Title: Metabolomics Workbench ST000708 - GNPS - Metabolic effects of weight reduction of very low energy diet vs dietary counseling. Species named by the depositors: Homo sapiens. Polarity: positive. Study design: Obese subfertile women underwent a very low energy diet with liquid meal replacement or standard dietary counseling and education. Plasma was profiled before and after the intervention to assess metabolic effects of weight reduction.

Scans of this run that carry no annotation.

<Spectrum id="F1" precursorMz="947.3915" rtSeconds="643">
<mz_values>610.8660 611.8848 612.8862 612.9179 613.8735 613.8897 624.4922 641.9201 642.9297 643.9326 644.9373 645.9418 645.9708 947.3890</mz_values>
<intensity_values>69 92 62 9 7 16 13 12 172 174 80 26 9 1000</intensity_values>
</Spectrum>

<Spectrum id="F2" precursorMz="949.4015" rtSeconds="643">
<mz_values>611.8853 612.8848 613.8952 643.9390 644.9412 645.9442 646.9602 946.3425 946.3915 949.4023</mz_values>
<intensity_values>7 146 88 17 312 147 8 7 15 1000</intensity_values>
</Spectrum>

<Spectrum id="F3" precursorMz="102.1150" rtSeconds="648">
<mz_values>58.0685 60.0477 60.0840 72.0830 74.0988</mz_values>
<intensity_values>136 1000 269 25 82</intensity_values>
</Spectrum>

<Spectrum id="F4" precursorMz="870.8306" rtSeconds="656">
<mz_values>579.5334 580.5387 581.5414 582.5419 583.5457 870.8277</mz_values>
<intensity_values>52 106 277 409 236 1000</intensity_values>
</Spectrum>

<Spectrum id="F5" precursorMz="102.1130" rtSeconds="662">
<mz_values>58.0684 60.0477 60.0840 72.0830 74.0978</mz_values>
<intensity_values>139 1000 303 25 103</intensity_values>
</Spectrum>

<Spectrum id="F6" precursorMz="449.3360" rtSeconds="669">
<mz_values>59.0632 84.0829 88.1106 102.1308 127.0843 343.0181</mz_values>
<intensity_values>1000 38 39 141 42 34</intensity_values>
</Spectrum>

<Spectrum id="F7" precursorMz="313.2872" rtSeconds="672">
<mz_values>65.0397 91.0551 105.0286 121.0280 149.0229 205.0857 239.0694 269.0303 296.1914 313.2830</mz_values>
<intensity_values>25 762 23 27 1000 297 43 52 24 139</intensity_values>
</Spectrum>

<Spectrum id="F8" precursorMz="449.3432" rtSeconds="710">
<mz_values>59.0633 102.1282 366.1856 366.2559 449.3481</mz_values>
<intensity_values>283 11 28 7 1000</intensity_values>
</Spectrum>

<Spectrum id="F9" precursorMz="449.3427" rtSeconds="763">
<mz_values>59.0633 102.1265 449.3438</mz_values>
<intensity_values>410 12 1000</intensity_values>
</Spectrum>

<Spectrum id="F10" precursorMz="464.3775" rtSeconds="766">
<mz_values>74.0985 88.1148 147.0663 207.0343 209.0274 223.0655 326.9813 326.9979 341.0155 342.0167 343.0151 429.0879 431.0877 447.1147 447.1618 464.3720</mz_values>
<intensity_values>570 49 53 47 18 58 22 17 111 69 444 141 434 638 13 1000</intensity_values>
</Spectrum>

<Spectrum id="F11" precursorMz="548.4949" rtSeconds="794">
<mz_values>102.1294 107.0502 149.0604 163.1106 167.0712 317.1016 419.3522 475.4148 531.4825 548.5023</mz_values>
<intensity_values>20 164 362 43 199 22 748 1000 118 833</intensity_values>
</Spectrum>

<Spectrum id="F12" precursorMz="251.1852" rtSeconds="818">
<mz_values>59.0518 117.0883 121.0282 149.0229 149.0625 177.0550 191.0236 205.0879 209.1368 209.1829 233.1183 251.1873</mz_values>
<intensity_values>32 33 87 1000 28 208 36 42 22 41 32 356</intensity_values>
</Spectrum>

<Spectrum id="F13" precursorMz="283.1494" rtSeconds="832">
<mz_values>96.9510 102.9693 114.9622 139.0153 162.9915 163.0248 171.0246 180.9765 181.9804 223.0450 223.0775 227.0871 241.0943 241.1626 265.2571 266.1415 266.1782 283.1516</mz_values>
<intensity_values>85 300 1000 36 114 215 310 39 39 71 38 264 40 124 31 44 36 653</intensity_values>
</Spectrum>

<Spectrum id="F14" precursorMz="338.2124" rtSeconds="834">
<mz_values>84.0815 88.1136 101.0611 104.9931 195.0716 212.1367 237.1328 254.1907 255.1433 277.9561 296.1906 303.1891 303.2989 321.1818 321.2463 321.2741 321.3194 338.2140</mz_values>
<intensity_values>143 165 144 47 64 47 60 119 208 163 359 45 51 82 58 58 99 1000</intensity_values>
</Spectrum>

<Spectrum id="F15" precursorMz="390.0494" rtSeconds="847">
<mz_values>201.1493 264.0140 266.9994 268.9965 271.9424 294.9254 304.9681 329.8734 329.9494 329.9773 346.0201 348.9909 355.0725 355.2355 355.2863 357.0632 373.0991 373.3089</mz_values>
<intensity_values>97 158 87 128 145 159 153 106 133 88 163 200 743 83 1000 377 226 122</intensity_values>
</Spectrum>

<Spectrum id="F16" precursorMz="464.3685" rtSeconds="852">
<mz_values>74.0985 88.1121 102.1290 147.0619 149.0222 207.0314 209.0297 223.0639 324.9860 326.9832 341.0152 342.0164 343.0168 382.2972 429.0856 431.0872 447.1156 464.3720</mz_values>
<intensity_values>604 64 26 38 39 73 27 45 28 74 105 88 506 37 150 419 748 1000</intensity_values>
</Spectrum>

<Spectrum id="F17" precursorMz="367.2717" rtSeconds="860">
<mz_values>84.0852 88.1134 89.1157 127.0864 224.1079 238.1570 262.9891 263.0175 266.1502 279.0921 280.0954 280.2058 280.2177 284.1856 284.9971 325.1926 332.2710 350.1684</mz_values>
<intensity_values>49 623 150 135 119 103 86 495 217 366 1000 133 44 67 90 168 97 50</intensity_values>
</Spectrum>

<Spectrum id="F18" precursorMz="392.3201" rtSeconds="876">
<mz_values>57.0732 71.0877 113.1329 149.0232 150.0265 167.0336 168.0368 262.1515 279.1592 280.1624</mz_values>
<intensity_values>22 33 22 1000 505 124 62 22 36 74</intensity_values>
</Spectrum>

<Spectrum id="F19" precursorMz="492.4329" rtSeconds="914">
<mz_values>60.0840 102.1286 251.0459 307.1093 363.1711 419.2313 475.2971</mz_values>
<intensity_values>27 1000 32 37 110 71 139</intensity_values>
</Spectrum>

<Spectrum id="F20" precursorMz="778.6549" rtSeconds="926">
<mz_values>193.0174 221.0474 237.0415 461.2934 473.3290 489.3236 701.5815 725.6115 731.5894 743.6221 760.6493 761.6385 778.6567</mz_values>
<intensity_values>36 184 29 62 257 34 21 92 31 1000 55 104 857</intensity_values>
</Spectrum>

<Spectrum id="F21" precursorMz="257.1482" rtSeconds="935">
<mz_values>70.0663 89.0360 98.9761 102.0926 113.9524 131.0811 155.9740 164.0784 173.1281 196.9474 197.1280 215.1387 240.1364 257.1468</mz_values>
<intensity_values>28 127 77 67 20 302 51 41 1000 26 37 179 66 249</intensity_values>
</Spectrum>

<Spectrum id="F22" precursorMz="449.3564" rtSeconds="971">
<mz_values>59.0630</mz_values>
<intensity_values>1000</intensity_values>
</Spectrum>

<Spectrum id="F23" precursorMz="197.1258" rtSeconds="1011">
<mz_values>70.9598 72.9380 84.0835 111.9859 113.0349 113.0716 113.9506 114.9500 137.1042 141.0908 142.9536 152.0610 154.9763 155.0437 155.0811 155.1177 155.9743 197.1287</mz_values>
<intensity_values>87 105 32 120 548 65 199 395 43 188 29 45 111 60 464 189 773 1000</intensity_values>
</Spectrum>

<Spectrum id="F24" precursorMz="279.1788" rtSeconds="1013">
<mz_values>54.9889 98.9764 121.0284 149.0232 158.0127 158.9965 159.0327 173.0514 201.0459 205.0856 219.0539 219.0896</mz_values>
<intensity_values>23 1000 27 643 21 403 708 24 237 64 186 177</intensity_values>
</Spectrum>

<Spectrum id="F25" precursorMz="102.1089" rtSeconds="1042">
<mz_values>58.0683 60.0476 60.0839 72.0828 74.0974</mz_values>
<intensity_values>156 1000 335 27 117</intensity_values>
</Spectrum>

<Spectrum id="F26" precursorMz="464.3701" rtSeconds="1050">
<mz_values>73.0478 74.0985 88.1132 147.0664 149.0242 207.0305 223.0629 326.9889 341.0200 343.0157 381.2056 429.0921 431.0885 446.3871 447.1142 447.3359 447.3598 464.3729</mz_values>
<intensity_values>44 583 78 28 32 41 71 64 150 506 48 84 363 30 709 37 37 1000</intensity_values>
</Spectrum>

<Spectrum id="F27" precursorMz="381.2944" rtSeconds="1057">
<mz_values>84.0828 88.1151 102.1289 127.0887 238.9328 260.9258 260.9576 280.0988 280.1333 280.1690 298.9536 320.9366 321.0167 321.1061 339.2044 364.2923 381.2979</mz_values>
<intensity_values>6 8 21 5 11 11 130 27 8 10 6 12 10 6 17 10 1000</intensity_values>
</Spectrum>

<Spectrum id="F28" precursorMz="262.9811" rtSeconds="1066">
<mz_values>82.9987 101.0091 101.9500 101.9728 104.9932 105.0293 142.9756 143.0185 143.0553 161.0303 161.0664 162.0065 180.9766 203.0321 203.0763 203.1133 220.9720 262.9813</mz_values>
<intensity_values>169 205 56 13 448 16 18 101 309 13 13 36 67 19 119 192 14 1000</intensity_values>
</Spectrum>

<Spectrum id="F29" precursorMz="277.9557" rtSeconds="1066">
<mz_values>89.0567 98.9760 104.9930 157.0177 157.9770 158.0120 176.0215 195.1141 200.0606 218.0367 218.0701 236.1419 243.1192 243.1589 261.0889 261.1584 261.2472 277.9559</mz_values>
<intensity_values>32 490 138 60 37 1000 112 23 36 139 174 22 39 35 23 36 72 219</intensity_values>
</Spectrum>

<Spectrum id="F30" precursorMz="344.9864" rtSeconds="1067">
<mz_values>98.9849 104.9918 174.9890 181.0149 196.9630 222.9058 225.0038 241.0704 252.0012 262.9793 263.0128 263.0275 284.9504 285.0594 285.0828 328.0066 328.0822 344.9838</mz_values>
<intensity_values>108 193 65 510 47 46 70 52 56 1000 47 61 116 75 60 209 860 849</intensity_values>
</Spectrum>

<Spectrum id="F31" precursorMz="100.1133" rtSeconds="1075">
<mz_values>53.0412 55.0573 58.0320 58.0680 83.0873 100.1135</mz_values>
<intensity_values>39 1000 35 111 742 826</intensity_values>
</Spectrum>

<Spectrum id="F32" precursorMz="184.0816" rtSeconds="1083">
<mz_values>82.9747 82.9992 84.0808 101.0095 101.1098 101.9488 111.0031 124.0243 124.1145 125.1078 129.0715 142.0484 142.0616 142.0980 143.0199 143.0541 161.0674 184.0801</mz_values>
<intensity_values>42 1000 73 568 152 97 70 630 46 42 52 66 55 70 87 526 50 347</intensity_values>
</Spectrum>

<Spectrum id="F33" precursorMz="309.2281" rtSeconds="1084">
<mz_values>59.0518 84.0852 127.0850 154.0981 180.0795 188.8775 188.9482 188.9782 197.1312 205.0469 226.1113 226.1523 226.1922 248.9109 248.9674 249.0164 250.1090 267.1424</mz_values>
<intensity_values>313 299 1000 202 492 322 280 336 229 233 245 628 368 306 514 322 581 666</intensity_values>
</Spectrum>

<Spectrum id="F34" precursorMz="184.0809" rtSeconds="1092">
<mz_values>82.9988 83.0205 100.0467 101.0089 101.1088 101.9507 101.9564 124.0239 142.0671 142.0940 143.0559 184.0829</mz_values>
<intensity_values>1000 32 32 441 89 27 36 492 53 118 328 242</intensity_values>
</Spectrum>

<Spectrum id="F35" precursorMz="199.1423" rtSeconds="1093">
<mz_values>54.9925 56.9668 57.9382 96.9970 98.9758 116.9499 138.9653 140.0022 157.0663 157.0953 157.1041 157.9749 158.0128 180.9754 180.9831 180.9901 181.1640 199.1448</mz_values>
<intensity_values>41 49 69 57 1000 101 63 247 63 60 42 647 247 127 43 40 78 511</intensity_values>
</Spectrum>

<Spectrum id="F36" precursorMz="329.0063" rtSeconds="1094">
<mz_values>80.9753 98.9849 174.9930 176.9885 208.9731 250.9973 251.0218 252.9939 268.9883 329.0039</mz_values>
<intensity_values>48 1000 308 250 31 150 25 435 36 763</intensity_values>
</Spectrum>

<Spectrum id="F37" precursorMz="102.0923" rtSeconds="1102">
<mz_values>58.0682 60.0478 60.0837 102.0929</mz_values>
<intensity_values>31 1000 96 672</intensity_values>
</Spectrum>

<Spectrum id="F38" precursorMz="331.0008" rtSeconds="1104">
<mz_values>91.0572 92.0577 98.9840 149.0236 150.0267 174.9942 176.9879 205.0367 206.0903 211.0997 228.8992 229.9291 252.9915 254.9908 270.9118 270.9830 312.9259 314.1414</mz_values>
<intensity_values>199 176 1000 330 303 226 387 56 247 57 74 118 367 273 102 64 115 242</intensity_values>
</Spectrum>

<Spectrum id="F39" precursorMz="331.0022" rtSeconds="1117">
<mz_values>91.0560 92.0589 98.9849 149.0227 150.0280 174.9910 176.9908 205.0835 206.0902 228.9007 252.9927 253.0023 254.9954 270.9344 289.9355 312.9249 314.1464 331.0008</mz_values>
<intensity_values>408 229 1000 690 446 150 385 306 457 114 380 87 261 103 86 141 616 731</intensity_values>
</Spectrum>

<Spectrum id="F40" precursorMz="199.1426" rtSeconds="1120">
<mz_values>54.9884 57.9378 74.0987 97.9931 98.9617 98.9757 99.0137 113.9856 116.9483 138.9667 140.0022 157.0975 157.1321 157.9736 158.0115 180.9773 181.0254 199.1434</mz_values>
<intensity_values>96 87 51 70 223 1000 49 83 188 85 295 211 65 829 380 98 113 753</intensity_values>
</Spectrum>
